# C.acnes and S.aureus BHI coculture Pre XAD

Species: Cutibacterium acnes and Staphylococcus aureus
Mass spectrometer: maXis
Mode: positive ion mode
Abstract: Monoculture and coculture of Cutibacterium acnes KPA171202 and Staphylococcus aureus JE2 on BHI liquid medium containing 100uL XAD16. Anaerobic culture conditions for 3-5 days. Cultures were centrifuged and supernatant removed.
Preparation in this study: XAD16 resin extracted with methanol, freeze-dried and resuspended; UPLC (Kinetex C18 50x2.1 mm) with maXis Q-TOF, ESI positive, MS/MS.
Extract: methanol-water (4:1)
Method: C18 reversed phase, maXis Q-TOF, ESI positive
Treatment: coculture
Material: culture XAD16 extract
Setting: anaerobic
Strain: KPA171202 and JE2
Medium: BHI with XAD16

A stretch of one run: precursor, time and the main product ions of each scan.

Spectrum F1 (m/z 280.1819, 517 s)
251.1235:47 225.1632:121 225.1448:137 225.1151:171 225.0751:41 224.1561:780 224.1150:999 195.0949:41 165.0809:53 164.0853:45 152.0992:52 150.1087:59 150.0878:56 109.0921:83

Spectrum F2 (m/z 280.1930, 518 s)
226.1425:31 225.1458:137 224.1414:999 195.0999:159 195.0738:64 178.1324:30 165.0968:28 154.0694:36 152.1124:103 150.0903:53 137.1069:32 137.0887:29 135.1233:28 109.0965:45

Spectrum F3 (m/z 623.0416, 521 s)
558.0726:419 557.9575:228 540.0666:999 540.0404:914 539.9444:589 478.0305:519 477.9274:224 476.0432:246 476.0141:221 456.0232:290 415.9913:183 413.9983:192 393.9950:207 191.1245:196

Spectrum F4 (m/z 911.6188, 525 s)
911.6202:999 909.4559:66 829.1124:52 598.1631:44 543.2777:52 451.7582:54 372.1372:57 326.1585:44 318.1864:48 304.1519:50 282.1046:48 263.1452:54 112.0723:47 101.0742:50

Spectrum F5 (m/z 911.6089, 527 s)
909.4282:812 909.3237:762 908.4985:752 563.2861:752 534.2350:722 489.2139:999 487.3133:742 434.6959:802 430.1364:732 407.0218:802 381.2874:772 283.1926:802 255.1112:712 216.0979:861

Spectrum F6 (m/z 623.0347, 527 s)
623.0406:853 558.0207:337 541.0134:126 540.0127:999 477.9982:483 475.9956:331 457.9975:101 455.9953:248 415.9793:195 413.9846:206 393.9768:335 351.9626:120 331.9607:141 289.9533:94

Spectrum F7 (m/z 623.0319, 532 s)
623.0323:684 558.0151:312 541.0073:119 540.0048:999 539.9476:163 477.9885:386 475.9938:262 455.9869:235 415.9719:161 413.9760:146 393.9700:281 351.9589:102 331.9548:142 289.9417:100

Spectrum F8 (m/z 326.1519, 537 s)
281.1271:94 280.1429:270 280.0916:57 214.0935:56 214.0388:47 213.0603:284 195.0622:61 186.0715:130 186.0407:71 185.0681:999 185.0342:164 181.0686:52 167.0618:174 167.0376:96

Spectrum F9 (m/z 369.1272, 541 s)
279.0879:319 279.0214:221 261.0726:799 261.0323:445 260.9948:272 256.1443:215 243.0072:197 181.1159:222 181.0802:199 166.0836:999 166.0615:603 166.0325:454 165.0827:525 165.0555:446

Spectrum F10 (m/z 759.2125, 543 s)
393.1381:75 393.0838:68 392.1962:101 392.1285:254 392.0916:243 392.0427:104 391.3071:65 391.2086:173 391.1093:999 390.9899:284 390.9611:209 370.1246:83 344.1791:85 217.1422:60

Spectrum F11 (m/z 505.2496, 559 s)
503.3841:52 485.3171:44 336.1873:42 294.1787:53 276.1625:35 218.1317:112 195.1188:35 175.1466:32 138.1268:31 138.0512:324 137.0708:33 136.0541:999 124.1143:209 123.1160:46

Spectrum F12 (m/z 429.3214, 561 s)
429.3156:999 387.1738:27 311.2899:25 309.7440:52 295.0696:25 287.0530:37 275.1313:31 267.0974:26 226.1437:25 182.1341:32 171.0147:34 167.1294:27 155.0129:39 137.0848:31

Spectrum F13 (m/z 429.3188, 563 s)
427.3380:430 387.1949:452 311.2983:421 266.0939:421 232.9876:520 205.0760:443 177.1325:385 171.0082:999 164.9749:394 137.0663:376 136.0373:479 133.0943:439 133.0749:457 110.0749:412

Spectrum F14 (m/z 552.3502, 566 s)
550.6324:658 550.5857:427 549.3604:347 447.3298:425 445.2494:441 389.2652:999 389.2346:682 296.2939:316 294.1063:439 266.1448:369 245.1428:563 233.1740:597 175.1268:444 117.1039:630

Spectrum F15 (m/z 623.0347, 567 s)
558.0214:370 541.0218:149 540.9854:107 540.0090:999 477.9937:414 475.9977:315 455.9787:242 415.9775:214 413.9792:162 393.9668:271 351.9791:105 331.9675:145 331.9427:136 289.9367:107

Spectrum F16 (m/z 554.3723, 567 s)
551.6263:350 551.3414:469 506.3374:540 505.3321:428 497.3103:357 448.2816:331 447.2799:552 389.2592:999 331.2229:620 313.1859:457 229.1533:309 175.1403:661 157.1282:328 117.0906:566

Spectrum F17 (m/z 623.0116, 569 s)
558.0315:352 557.9891:253 541.0087:129 540.0207:999 539.9011:213 539.8317:157 478.0032:374 476.0010:197 455.9913:197 415.9781:139 413.9815:156 393.9754:205 393.9475:217 331.9564:162

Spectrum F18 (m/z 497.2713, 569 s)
495.3836:740 495.2024:838 494.2783:865 451.2003:811 381.2448:740 252.1077:794 236.9971:749 208.1298:722 195.0701:919 187.0586:722 124.0654:999 120.0867:722 109.0702:705 105.0695:794

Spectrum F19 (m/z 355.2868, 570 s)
249.2193:649 214.0773:999 175.0407:649 141.9757:658 140.0420:760 134.0887:760 133.0763:794 131.0440:709 119.0528:624 109.0983:939 109.0157:760 105.0321:982 101.0474:743 96.9839:632

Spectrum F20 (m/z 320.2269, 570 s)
283.2614:34 272.1867:38 229.0331:34 190.0835:47 166.0859:186 160.0409:44 136.1067:34 131.0479:57 121.0683:59 120.0763:999 107.0307:46 104.0542:50 103.0615:79 95.0811:33

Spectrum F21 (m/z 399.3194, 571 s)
397.1421:413 338.2218:351 336.2144:999 292.1656:394 291.1560:653 236.0820:351 180.0840:562 179.0887:625 156.9844:432 148.1034:327 135.0316:365 125.0191:437 111.1388:336 98.1164:365

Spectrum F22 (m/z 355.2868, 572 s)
355.2842:999 353.2056:83 327.1105:63 242.0742:56 226.1087:58 225.1102:53 223.0976:73 177.0754:54 139.1158:56 137.0554:53 133.0572:63 129.0761:69 121.0917:58 97.0052:85

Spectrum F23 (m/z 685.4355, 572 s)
685.4423:999 682.4614:12 665.4802:16 553.3622:13 552.3453:26 497.2931:19 437.1963:14 362.1595:12 310.3284:15 279.1346:13 229.1384:12 229.1132:13 229.0416:12 221.1152:12

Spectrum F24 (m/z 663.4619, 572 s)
608.3972:136 607.4101:241 553.3531:56 553.3157:29 552.3354:234 551.3308:657 497.2790:90 496.2744:393 495.2694:999 440.2131:138 439.2088:385 383.1376:82 363.1902:33 327.0859:40

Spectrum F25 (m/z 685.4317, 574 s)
685.4288:999 683.4370:11 609.4068:15 608.3933:16 553.3716:11 553.3174:15 552.3179:11 496.2675:15 379.2171:9 343.2145:11 337.1641:12 335.2005:11 297.0264:11 280.1545:10

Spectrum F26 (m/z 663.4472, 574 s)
608.3784:107 607.4985:99 607.4263:151 607.3520:195 552.3966:154 552.3428:195 551.3657:384 551.3002:394 496.3078:237 496.2443:262 495.2615:999 440.1961:137 439.1978:429 383.1482:160

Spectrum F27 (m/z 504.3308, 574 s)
504.3317:999 461.2718:80 444.3105:420 392.1996:161 332.1851:218 254.1436:461 249.1080:83 247.0997:81 236.1326:215 218.1186:136 208.1286:140 190.1239:303 163.1101:110 162.1362:84

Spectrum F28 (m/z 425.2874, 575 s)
425.2880:999 423.2632:63 380.1799:66 325.1683:58 324.3817:76 324.3408:153 324.3169:120 265.1345:58 189.0025:58 182.0356:113 156.0361:57 133.0630:64 132.0836:58 96.0807:72

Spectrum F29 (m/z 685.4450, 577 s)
685.4431:999 609.4266:6 609.3831:7 553.3663:11 553.3253:9 552.3418:8 497.2816:9 496.2766:6 495.2828:6

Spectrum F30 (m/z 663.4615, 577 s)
608.3892:98 607.4709:47 607.3997:176 607.2824:30 553.3419:40 552.3334:161 551.3271:484 497.2682:44 496.2721:295 495.2677:999 440.2068:88 439.2069:325 439.1250:26 383.1376:66

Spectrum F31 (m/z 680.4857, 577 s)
664.4730:149 663.4757:248 609.4014:49 608.4037:198 607.4015:594 553.3332:55 552.3317:273 551.3342:897 497.2784:97 496.2779:330 495.2759:999 440.1963:58 439.2064:228 383.1472:71

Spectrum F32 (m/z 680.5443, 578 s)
664.4908:148 663.4803:412 608.4238:274 607.4016:618 553.3325:66 552.3460:384 551.4788:79 551.3381:829 497.2963:74 496.2657:335 495.2616:999 440.2151:98 439.2054:323 383.1461:75

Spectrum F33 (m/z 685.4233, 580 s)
685.4250:999 665.4516:7 609.3910:8 608.3820:8 553.3295:10 552.3134:10 497.2702:8 496.2576:10

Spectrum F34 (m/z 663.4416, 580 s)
609.3917:28 608.3923:99 607.3873:279 553.3274:39 552.3280:215 551.3245:582 497.2679:64 496.2678:340 495.2614:999 441.2135:20 440.2021:99 439.1978:382 384.1348:21 383.1349:94

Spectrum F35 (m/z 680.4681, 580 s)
664.4559:98 663.4504:246 609.3871:64 608.3923:193 607.3913:573 607.2883:76 552.3344:281 551.3270:767 497.2813:59 496.2701:262 495.2708:999 440.1901:50 439.1973:184 383.1283:51

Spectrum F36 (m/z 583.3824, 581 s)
583.3896:999 563.3651:67 558.0029:140 505.3133:67 447.2932:107 421.2572:130 389.2484:53 367.2161:45 331.2022:67 325.1883:49 313.2046:51 233.1772:113 175.1299:91 117.0866:92

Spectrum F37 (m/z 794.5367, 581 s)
665.4607:67 664.4604:235 663.4483:503 609.3732:72 608.3837:301 607.3873:828 607.2848:47 553.3120:44 552.3287:334 551.3235:999 496.2702:204 495.2649:616 439.1979:120 132.1024:174

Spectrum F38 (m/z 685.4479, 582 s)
685.4399:999 665.4742:6 609.4071:9 553.3488:15 552.3091:8 497.2787:8 497.2469:9 496.2722:11 496.2463:11

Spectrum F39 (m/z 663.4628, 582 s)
609.3821:24 608.3946:86 607.3888:249 553.3336:44 552.3331:206 551.3302:538 497.2688:51 496.2697:317 495.2641:999 440.2033:99 439.1992:364 384.1403:19 383.1392:99 327.0697:17

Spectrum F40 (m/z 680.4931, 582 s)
663.4012:230 608.4140:233 607.4162:486 607.3524:427 552.3638:295 552.2886:207 551.3536:896 551.2985:693 496.2939:336 496.2350:219 495.2893:999 495.2374:682 439.2180:235 439.1639:161

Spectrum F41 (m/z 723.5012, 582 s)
686.4224:240 685.4216:999 664.4373:70 663.4423:184 609.3841:30 608.3832:130 607.3790:341 553.3310:31 552.3222:176 551.3176:385 496.3234:31 496.2612:93 495.2540:340 439.1855:54

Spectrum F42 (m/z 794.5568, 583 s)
665.4584:114 664.4527:336 663.4459:776 609.3939:121 608.3854:521 607.3766:832 553.3127:118 552.3201:389 551.3160:999 496.2592:226 495.2658:726 439.2182:96 439.1943:80 132.1012:200

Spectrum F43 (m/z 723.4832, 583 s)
686.4578:307 685.4406:999 664.4781:87 663.4684:183 608.4067:167 607.4064:371 553.3354:39 552.3434:228 551.3320:538 497.2711:37 496.2729:212 495.2684:567 440.2026:44 439.2103:117

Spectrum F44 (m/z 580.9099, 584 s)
563.3806:600 505.3379:664 448.2927:177 447.2969:797 390.2587:300 389.2513:999 371.2391:268 313.1991:310 255.1391:242 233.1747:354 175.1338:440 157.1210:169 117.0886:536 115.0703:199

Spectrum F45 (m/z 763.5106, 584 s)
763.4996:53 664.4464:49 663.4471:97 608.3824:70 607.4192:96 607.3884:98 552.3239:107 551.3242:202 495.2573:148 104.0749:101 103.1277:57 102.0888:303 101.0716:999 98.0727:77

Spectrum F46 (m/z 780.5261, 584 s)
665.4689:84 664.4567:271 663.4501:477 609.4393:104 608.3956:292 607.3917:702 552.3317:370 551.3349:999 496.2879:181 496.2591:190 495.2664:764 439.2094:124 118.0849:264 116.0704:159

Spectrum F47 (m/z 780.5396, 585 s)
665.4485:76 664.4467:372 663.4509:634 609.3655:112 608.3810:405 607.3809:999 553.3359:124 552.3159:307 551.3184:819 496.2841:154 495.2609:828 439.1847:112 118.0865:249 116.0666:109

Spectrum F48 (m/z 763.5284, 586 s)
664.4351:56 607.4346:48 607.3755:88 552.3451:45 551.3351:152 551.2641:40 495.2536:128 177.1094:33 104.0666:74 103.1196:105 102.0903:277 102.0699:65 101.0697:999 98.0699:132

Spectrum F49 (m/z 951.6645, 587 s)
686.4408:736 685.4130:512 685.3646:506 607.3833:506 345.1668:615 313.1838:564 294.2184:577 293.1877:506 291.1592:666 291.0934:596 291.0239:781 289.1594:999 158.1314:589 157.1206:903

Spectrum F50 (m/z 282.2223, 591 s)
282.2184:999 280.1937:31 264.1256:32 239.1149:38 224.1250:46 211.1730:34 211.1351:178 210.1481:70 210.1248:96 210.0979:56 185.1384:34 144.0662:36 135.1030:96 134.0934:472

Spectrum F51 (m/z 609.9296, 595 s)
608.4113:291 608.3712:386 607.3669:383 548.3422:309 505.3736:291 505.3376:485 447.2945:999 389.2627:719 331.2066:550 291.2176:399 262.1379:304 233.1744:676 175.1369:882 117.0915:697

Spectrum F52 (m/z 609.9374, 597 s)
608.3947:591 607.3929:448 563.3621:718 505.3251:999 447.2785:982 389.2714:680 389.2356:915 371.2638:502 331.2371:397 313.2068:783 233.1808:500 175.1362:638 157.1220:602 117.0913:469

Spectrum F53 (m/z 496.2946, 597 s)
478.0651:731 364.2025:694 276.1615:823 258.2454:648 222.1247:786 216.9709:962 213.0939:999 195.1011:712 194.9924:657 191.0876:675 175.1446:666 153.0453:666 120.0865:731 99.0798:731

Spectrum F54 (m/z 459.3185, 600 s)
457.3460:341 457.2888:140 404.1982:134 403.2023:999 389.2560:122 348.1385:147 347.1326:815 291.1030:162 291.0689:821 202.1065:109 201.0187:119 185.0645:202 151.1556:119 97.0927:125

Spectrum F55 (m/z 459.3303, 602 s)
457.4391:457 457.3631:999 457.3297:724 457.2964:500 403.2109:406 347.1064:656 291.0772:398 284.0941:347 264.0341:347 248.0753:351 201.1509:554 158.1116:390 125.0966:343 109.1444:364

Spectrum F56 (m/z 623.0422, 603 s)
558.1564:118 558.0154:325 541.0349:116 540.1428:262 540.0011:999 539.8424:105 477.9826:389 475.9873:214 455.9803:130 415.9740:136 413.9846:127 393.9684:181 393.9249:99 331.9471:113

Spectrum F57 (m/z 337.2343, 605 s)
226.1581:22 226.1215:20 225.1224:140 224.2263:20 224.1213:999 196.0795:12 195.0832:76 194.0536:14 165.0977:14 152.1228:22 152.1053:33 150.0922:18 137.0986:14 110.0963:12

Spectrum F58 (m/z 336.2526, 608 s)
293.0420:63 225.1776:74 225.1319:217 225.1047:193 224.1183:999 224.1082:989 195.0870:85 195.0576:55 187.0621:60 181.1579:57 150.0860:70 109.1184:56 109.1000:87 96.0591:58

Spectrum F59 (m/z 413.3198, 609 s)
413.3233:999 386.3062:39 379.1599:44 366.1264:39 231.0603:48 170.0855:41 161.1096:41 148.0319:41

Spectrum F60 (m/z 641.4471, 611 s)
563.3992:341 506.3592:351 505.3578:343 478.3370:310 477.3614:322 447.2737:353 389.2701:557 291.2149:361 280.1640:999 262.1563:308 234.1618:311 233.1943:353 233.1647:316 117.0935:364
